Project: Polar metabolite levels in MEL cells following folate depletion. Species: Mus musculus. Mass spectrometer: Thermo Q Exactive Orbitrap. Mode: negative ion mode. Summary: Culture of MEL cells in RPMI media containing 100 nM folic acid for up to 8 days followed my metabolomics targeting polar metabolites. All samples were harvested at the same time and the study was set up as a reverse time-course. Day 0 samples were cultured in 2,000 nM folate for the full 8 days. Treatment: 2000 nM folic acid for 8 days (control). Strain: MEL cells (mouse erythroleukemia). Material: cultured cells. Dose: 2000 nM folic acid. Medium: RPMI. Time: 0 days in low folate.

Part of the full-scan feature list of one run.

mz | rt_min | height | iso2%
130.015 | 14.32 | 3.0e4 | -
221.155 | 14.32 | 2.9e4 | -
118.051 | 14.32 | 2.6e4 | -
174.102 | 14.34 | 2.3e5 | -
96.978 | 14.34 | 1.5e5 | -
125.900 | 14.34 | 1.1e5 | -
391.182 | 14.34 | 9.4e4 | -
138.094 | 14.34 | 8.7e4 | -
385.163 | 14.34 | 5.6e4 | -
175.033 | 14.34 | 3.4e4 | -
269.055 | 14.34 | 3.0e4 | -
213.085 | 14.34 | 2.6e4 | -
581.262 | 14.34 | 2.4e4 | -
220.180 | 14.34 | 2.4e4 | -
130.088 | 14.37 | 1.9e5 | -
173.113 | 14.37 | 1.0e5 | -
379.208 | 14.37 | 8.2e4 | -
169.099 | 14.37 | 6.7e4 | -
182.110 | 14.37 | 5.6e4 | -
357.226 | 14.37 | 5.0e4 | -
190.036 | 14.37 | 4.6e4 | -
157.051 | 14.37 | 3.8e4 | -
208.987 | 14.37 | 3.5e4 | -
151.052 | 14.37 | 3.4e4 | -
293.064 | 14.37 | 3.0e4 | -
531.337 | 14.37 | 3.0e4 | -
251.053 | 14.37 | 3.0e4 | -
117.056 | 14.37 | 2.8e4 | -
173.182 | 14.37 | 2.7e4 | -
174.963 | 14.37 | 2.7e4 | -
527.959 | 14.37 | 2.6e4 | -
171.090 | 14.37 | 2.5e4 | -
235.080 | 14.39 | 1.6e5 | -
258.083 | 14.39 | 8.1e4 | -
537.980 | 14.39 | 4.6e4 | -
271.082 | 14.39 | 4.2e4 | -
155.948 | 14.39 | 2.7e4 | -
325.167 | 14.39 | 2.7e4 | -
173.043 | 14.39 | 2.5e4 | -
98.967 | 14.41 | 1.7e5 | -
